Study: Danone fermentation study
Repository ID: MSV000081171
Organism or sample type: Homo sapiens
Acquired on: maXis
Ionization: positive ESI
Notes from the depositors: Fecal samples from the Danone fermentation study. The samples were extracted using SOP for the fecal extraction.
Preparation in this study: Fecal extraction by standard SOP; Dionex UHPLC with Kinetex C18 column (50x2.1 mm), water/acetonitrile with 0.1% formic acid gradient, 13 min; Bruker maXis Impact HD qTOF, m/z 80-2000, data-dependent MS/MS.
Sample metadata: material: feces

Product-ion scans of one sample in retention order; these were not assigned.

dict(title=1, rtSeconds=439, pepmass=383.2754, peakList=[(383.276, 100), (381.129, 5), (381.091, 5), (375.105, 3), (367.260, 3), (321.173, 5), (284.901, 5), (282.904, 3), (282.873, 3), (262.903, 4), (213.098, 3), (164.929, 4), (121.063, 3), (87.044, 6)])

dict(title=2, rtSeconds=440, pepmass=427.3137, peakList=[(425.283, 100), (425.196, 61), (425.138, 48), (408.388, 41), (371.140, 63), (347.804, 74), (237.135, 65), (193.027, 61), (187.960, 43), (184.890, 48), (158.968, 48), (140.976, 48), (140.068, 59), (127.001, 41)])

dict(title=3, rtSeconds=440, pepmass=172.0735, peakList=[(172.070, 21), (167.950, 6), (130.061, 100), (113.069, 11), (113.037, 12)])

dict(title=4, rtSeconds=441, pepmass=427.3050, peakList=[(427.305, 100), (425.286, 7), (397.127, 13), (390.808, 5), (364.835, 5), (301.117, 4), (284.889, 5), (200.084, 4), (172.952, 5)])

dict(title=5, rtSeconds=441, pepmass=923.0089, peakList=[(923.015, 100), (789.988, 51), (677.974, 35), (657.969, 6), (566.953, 6), (565.957, 20), (545.966, 7), (454.931, 11), (453.953, 9), (433.943, 6), (321.933, 16), (247.933, 8), (245.939, 7), (229.920, 7)])

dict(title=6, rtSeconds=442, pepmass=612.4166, peakList=[(612.412, 100), (610.748, 7), (610.577, 11), (610.428, 13), (418.810, 11), (337.110, 8), (274.168, 7), (273.703, 8), (266.876, 8), (253.159, 8), (222.914, 8), (186.128, 7), (175.133, 11), (117.091, 11)])

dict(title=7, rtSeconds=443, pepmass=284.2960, peakList=[(284.292, 100), (279.882, 5), (266.881, 5), (265.257, 9), (265.227, 6), (262.253, 6), (256.892, 6), (164.932, 17), (158.967, 6), (129.123, 5), (113.081, 5)])

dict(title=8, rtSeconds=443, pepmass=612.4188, peakList=[(612.416, 100), (609.945, 4), (601.416, 8), (577.143, 5), (563.787, 4), (332.211, 4), (273.185, 4), (244.865, 4), (244.173, 12), (233.167, 10), (200.110, 5), (188.125, 5), (187.111, 5), (117.084, 6)])

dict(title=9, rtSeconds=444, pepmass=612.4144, peakList=[(612.412, 100), (610.429, 5), (565.916, 4), (291.226, 3), (273.194, 3), (255.155, 4), (233.172, 3), (215.143, 3), (186.122, 6), (175.133, 6), (164.902, 3), (157.102, 4), (117.088, 3), (101.077, 4)])

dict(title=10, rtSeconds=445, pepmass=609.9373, peakList=[(601.909, 67), (601.422, 92), (575.280, 86), (429.283, 61), (418.359, 89), (389.248, 64), (266.882, 61), (233.170, 100), (215.141, 100), (203.125, 92), (198.122, 92), (142.954, 92), (117.095, 61), (115.072, 89)])

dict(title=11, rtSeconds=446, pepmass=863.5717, peakList=[(863.567, 100), (860.620, 11), (820.774, 8), (819.581, 8), (817.636, 11), (817.569, 10), (637.033, 9), (365.154, 9), (348.065, 8), (347.895, 9), (237.027, 7), (215.956, 10), (215.159, 7), (180.900, 7)])

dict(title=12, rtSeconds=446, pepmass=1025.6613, peakList=[(1025.665, 100), (1021.701, 14), (838.889, 5), (835.645, 6), (706.994, 5), (687.315, 7), (554.730, 5), (500.695, 6), (431.064, 8), (391.760, 5), (257.189, 8), (233.009, 7), (206.132, 6), (87.038, 5)])
